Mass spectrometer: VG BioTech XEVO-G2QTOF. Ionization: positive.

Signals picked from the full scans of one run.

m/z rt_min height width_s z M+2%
158.960 6.59 6.2e2 7 - -
139.985 6.59 1.8e2 7 - -
169.976 6.59 1.8e2 3 - -
167.139 6.59 1.3e2 3 - -
433.236 6.59 4.1e2 2 - -
171.138 6.59 1.8e2 3 - -
489.283 6.59 1.7e2 1 - -
525.216 6.59 1.5e2 5 - -
287.236 6.59 5.2e2 3 - -
139.988 6.59 2.1e2 3 - -
467.245 6.59 2.0e2 4 - -
171.992 6.59 1.6e2 6 - -
185.080 6.60 1.8e2 5 - -
277.223 6.60 1.6e2 3 - -
502.287 6.60 1.6e2 3 - -
89.505 6.60 1.3e2 7 - -
488.283 6.60 1.2e2 3 - -
182.983 6.62 2.0e2 3 - -
102.011 6.62 2.0e2 4 - -
434.241 6.62 1.9e2 3 - -
186.954 6.62 1.5e2 3 - -
423.282 6.62 1.4e2 4 - -
110.019 6.63 4.1e2 4 - -
470.259 6.63 2.4e2 3 - -
277.213 6.63 2.3e2 3 - -
454.265 6.63 1.8e2 2 - -
149.930 6.63 1.5e2 7 - -
443.309 6.63 1.3e2 3 - -
224.165 6.63 5.3e2 8 - -
439.278 6.63 2.3e2 3 - -
365.139 6.63 3.1e2 2 - -
130.008 6.63 3.1e2 9 - -
514.321 6.63 2.5e2 3 - -
608.291 6.63 2.3e2 1 - -
433.245 6.63 2.3e2 1 - -
111.521 6.63 1.9e2 4 - -
163.037 6.63 1.6e2 3 - -
515.324 6.63 1.5e2 1 - -
130.967 6.64 2.0e2 5 - -
365.149 6.64 1.8e2 1 - -
259.206 6.64 6.6e2 3 - -
487.280 6.64 1.8e2 4 - -
188.957 6.64 1.4e2 5 - -
293.189 6.64 3.7e2 1 - -
507.220 6.64 2.8e2 2 - -
130.964 6.64 1.9e2 4 - -
293.210 6.64 1.8e2 7 - -
467.254 6.64 1.4e2 2 - -
563.231 6.64 1.4e2 2 - -
201.168 6.65 2.2e2 1 - -
167.144 6.65 1.3e2 5 - -
551.233 6.65 4.4e2 2 - -
486.286 6.65 3.3e2 2 - -
241.196 6.65 3.3e2 1 - -
465.234 6.65 2.7e2 2 - -
171.100 6.65 2.3e2 3 - -
452.259 6.65 2.3e2 4 - -
507.212 6.65 2.2e2 3 - -
142.123 6.65 1.7e2 4 - -
113.019 6.65 1.6e2 2 - -
171.989 6.65 1.2e2 1 - -
285.186 6.66 2.9e2 5 - -
472.268 6.66 1.7e2 3 - -
436.261 6.66 1.6e2 3 - -
472.285 6.66 1.5e2 4 - -
381.142 6.66 1.9e2 3 - -
224.157 6.66 1.7e2 4 - -
125.098 6.66 1.5e2 4 - -
527.193 6.66 1.5e2 4 - -
488.285 6.66 1.2e2 2 - -
435.242 6.66 2.5e2 4 - -
627.228 6.66 2.0e2 2 - -
445.254 6.66 1.5e2 3 - -
123.115 6.66 1.4e2 4 - -
148.061 6.66 1.3e2 2 - -
593.295 6.67 3.7e2 4 - -
184.987 6.67 3.1e2 2 - -
551.223 6.67 2.6e2 4 - -
436.253 6.67 2.1e2 6 - -
241.200 6.67 2.0e2 2 - -
133.100 6.67 1.9e2 2 - -
319.982 6.67 1.9e2 2 - -
177.057 6.67 2.1e2 2 - -
177.164 6.67 1.8e2 3 - -
433.238 6.67 1.8e2 3 - -
439.271 6.67 1.7e2 2 - -
109.101 6.67 1.7e2 6 - -
173.130 6.67 1.7e2 6 - -
679.214 6.67 1.4e2 4 - -
457.298 6.68 1.6e2 3 - -
594.287 6.68 1.4e2 2 - -
119.086 6.68 1.3e2 5 - -
235.205 6.68 6.7e2 3 - -
121.102 6.68 3.0e2 4 - -
270.231 6.68 2.9e2 2 - -
147.115 6.68 2.4e2 5 - -
593.278 6.68 2.1e2 3 - -
107.086 6.68 1.8e2 2 - -
552.244 6.68 1.6e2 2 - -
135.119 6.68 1.4e2 2 - -
439.284 6.69 4.0e2 2 - -
161.133 6.69 3.7e2 3 - -
201.164 6.69 2.2e2 3 - -
177.053 6.69 1.5e2 2 - -
437.273 6.69 1.4e2 2 - -
616.370 6.70 3.2e2 4 1 -
147.118 6.70 2.9e2 3 - -
288.244 6.70 2.6e2 4 - -
505.303 6.70 2.1e2 7 1 -
270.226 6.70 1.9e2 3 - -
135.114 6.70 1.9e2 6 - -
322.993 6.70 1.3e2 3 - -
137.132 6.70 1.2e2 4 - -
203.182 6.70 2.4e2 2 - -
627.241 6.70 2.2e2 4 - -
439.297 6.70 1.6e2 3 - -
487.276 6.71 4.2e2 8 - -
532.323 6.71 4.0e2 3 - -
267.177 6.71 3.2e2 4 - -
149.131 6.71 2.5e2 4 - -
593.306 6.71 2.2e2 4 - -
611.259 6.71 2.0e2 2 - -
90.508 6.71 1.6e2 5 - -
143.039 6.71 1.4e2 9 - -
405.279 6.72 6.2e2 3 - -
487.268 6.72 5.4e2 8 - -
441.304 6.72 4.3e2 5 - -
255.210 6.72 3.6e2 6 - -
751.386 6.72 2.2e2 3 - -
169.976 6.72 1.9e2 4 - -
610.283 6.72 1.5e2 2 - -
406.295 6.72 1.5e2 3 - -
441.296 6.73 6.7e2 3 - -
199.171 6.73 1.4e2 5 - -
161.130 6.74 1.2e2 6 - -
287.230 6.75 1.8e2 4 - -
517.227 6.75 1.6e2 4 - -
186.957 6.75 1.5e2 5 - -
1027.470 6.78 3.2e2 4 - -
292.600 6.78 2.1e2 5 - -
487.287 6.78 1.7e2 12 - -
203.177 6.79 4.1e2 2 - -
548.327 6.79 2.6e2 3 - -
105.017 6.79 2.4e2 4 - -
231.049 6.80 3.5e2 4 - -
526.211 6.80 3.3e2 3 - -
532.317 6.80 2.5e2 6 - -
127.040 6.80 2.5e2 7 - -
413.211 6.80 2.1e2 2 - -
158.958 6.81 4.3e2 4 - -
153.129 6.81 2.0e2 12 - -
155.087 6.81 1.8e2 7 - -
130.965 6.81 1.7e2 3 - -
423.283 6.82 5.4e2 2 - -
186.982 6.82 2.2e2 13 - -
142.124 6.82 1.6e2 7 - -
285.184 6.82 1.3e2 5 - -
438.277 6.83 6.8e2 7 - -
488.294 6.83 5.0e2 3 - -
490.323 6.83 5.0e2 4 - -
534.344 6.83 2.3e2 3 - -
527.230 6.83 1.6e2 7 - -
247.144 6.83 1.3e2 4 - -
453.275 6.84 5.6e2 6 - -
488.302 6.84 3.9e2 3 - -
978.599 6.84 2.2e2 3 - -
506.307 6.84 2.2e2 6 - -
405.286 6.84 1.7e2 3 - -
567.229 6.84 1.4e2 5 - -
121.100 6.84 1.3e2 4 - -
490.315 6.85 6.8e2 3 - -
147.930 6.85 1.8e2 7 - -
295.211 6.85 1.6e2 8 - -
425.300 6.86 6.8e2 7 - -
527.240 6.86 2.3e2 8 - -
293.191 6.86 2.3e2 6 - -
992.588 6.86 1.3e2 3 - -
997.525 6.86 1.6e2 5 - -
1012.474 6.87 5.6e2 7 - -
571.336 6.87 2.9e2 7 - -
955.521 6.91 7.2e2 6 - -
1013.500 6.91 6.4e2 5 - -
425.315 6.91 5.7e2 7 - -
415.227 6.91 5.7e2 9 1 -
691.375 6.91 4.8e2 9 - -
995.504 6.91 3.6e2 9 - -
1018.585 6.91 3.6e2 7 1 -
995.534 6.91 3.2e2 7 - -
282.605 6.91 3.0e2 5 - -
527.223 6.91 2.8e2 6 - -
937.498 6.91 2.7e2 6 - -
110.021 6.91 2.6e2 10 - -
149.930 6.91 1.9e2 11 - -
423.284 6.91 1.8e2 5 - -
509.249 6.91 1.5e2 8 - -
211.169 6.91 1.4e2 12 - -
533.324 6.93 3.4e2 8 - -
518.313 6.93 2.3e2 7 - -
289.254 6.93 2.0e2 4 - -
181.122 6.93 1.8e2 3 - -
